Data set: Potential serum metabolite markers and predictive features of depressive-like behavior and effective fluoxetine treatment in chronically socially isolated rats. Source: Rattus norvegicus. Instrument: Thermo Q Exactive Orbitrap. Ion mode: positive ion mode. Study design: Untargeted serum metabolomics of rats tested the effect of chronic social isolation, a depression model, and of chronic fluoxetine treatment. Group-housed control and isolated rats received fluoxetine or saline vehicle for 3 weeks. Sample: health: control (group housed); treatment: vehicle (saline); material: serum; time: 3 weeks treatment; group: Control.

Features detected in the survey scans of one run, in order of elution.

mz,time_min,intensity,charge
110.0197,13.89,4.0e5,-
223.9877,13.89,2.7e5,-
70.0650,13.89,2.5e5,1
180.0214,13.89,2.0e5,-
180.9892,13.89,2.0e5,-
358.0341,13.89,1.8e5,-
187.1438,13.89,1.5e5,-
141.9578,13.89,1.3e5,-
317.1576,13.89,1.2e5,-
226.0117,13.89,8.7e4,-
195.9929,13.89,8.4e4,-
83.0798,13.89,7.7e4,-
169.9769,13.89,7.6e4,-
157.0056,13.89,7.0e4,-
137.9870,13.89,6.1e4,-
71.0713,13.89,5.8e4,-
238.0267,13.89,4.3e4,-
165.0098,13.89,3.3e4,-
296.0649,13.94,1.4e6,1
124.9993,13.94,1.1e6,-
221.0179,13.94,8.1e5,1
259.1069,13.94,8.0e5,-
64.5263,13.94,7.7e5,-
665.7442,13.94,6.0e5,-
140.0104,13.94,4.5e5,-
553.1669,13.94,4.4e5,1
98.9840,13.94,3.4e5,-
537.6953,13.94,3.3e5,-
358.1119,13.94,3.2e5,-
60.0445,13.94,2.6e5,-
124.0885,13.94,1.4e5,-
443.5872,13.94,1.3e5,-
284.1057,13.94,1.2e5,-
442.6356,13.94,9.2e4,-
166.0616,13.94,8.4e4,-
64.7771,13.94,8.1e4,-
70.0216,13.94,7.7e4,-
281.0880,13.94,6.9e4,-
356.3512,13.94,5.4e4,-
126.0910,13.94,5.3e4,-
216.1224,13.94,5.3e4,-
443.6041,13.94,4.9e4,-
192.1014,13.94,4.3e4,-
152.0258,13.94,4.3e4,-
172.1521,13.94,3.4e4,-
178.0858,13.94,3.1e4,-
159.0916,13.94,2.9e4,-
84.0572,14.00,6.5e5,1
605.1805,14.00,4.4e5,1
258.1279,14.00,3.9e5,-
166.0259,14.00,3.5e5,-
258.1318,14.00,3.2e5,-
258.0833,14.00,3.0e5,-
408.6426,14.00,2.9e5,-
83.0636,14.00,2.5e5,-
213.1595,14.00,2.1e5,-
83.0642,14.00,1.8e5,-
571.1855,14.00,1.3e5,-
280.1073,14.00,1.3e5,-
257.9990,14.00,1.1e5,-
258.0792,14.00,8.4e4,-
141.1019,14.00,7.2e4,-
199.1800,14.00,5.2e4,-
100.0783,14.00,4.0e4,-
223.1060,14.00,3.8e4,-
121.0645,14.00,3.7e4,-
153.1019,14.00,3.4e4,-
122.0598,14.00,2.5e4,-
218.1380,14.00,2.3e4,-
348.0783,14.05,3.2e5,-
83.0514,14.05,1.1e5,-
83.0684,14.05,8.8e4,-
258.1457,14.05,6.3e4,-
83.0716,14.05,5.4e4,-
83.0700,14.05,4.2e4,-
165.0462,14.05,3.7e4,-
83.0750,14.05,2.7e4,-
83.0436,14.05,2.7e4,-
64.0158,14.11,1.6e6,-
231.1697,14.11,5.5e5,1
60.0557,14.11,4.6e5,-
83.0806,14.11,5.3e4,-
254.0933,14.11,5.3e4,-
83.0400,14.11,5.2e4,-
222.0853,14.11,5.0e4,-
416.0653,14.11,2.9e4,-
90.0548,14.16,1.7e6,-
123.0852,14.16,1.5e6,-
74.0963,14.16,1.5e6,-
114.0660,14.16,1.2e6,-
144.9818,14.16,7.6e5,-
70.0651,14.16,2.5e5,-
147.1124,14.16,8.3e4,-
173.1281,14.16,6.1e4,-
663.3181,14.16,4.1e4,-
155.0811,14.16,4.0e4,-
811.6001,14.16,3.5e4,-
242.1021,14.16,3.1e4,-
783.5687,14.16,2.7e4,-
834.8843,14.16,2.6e4,-
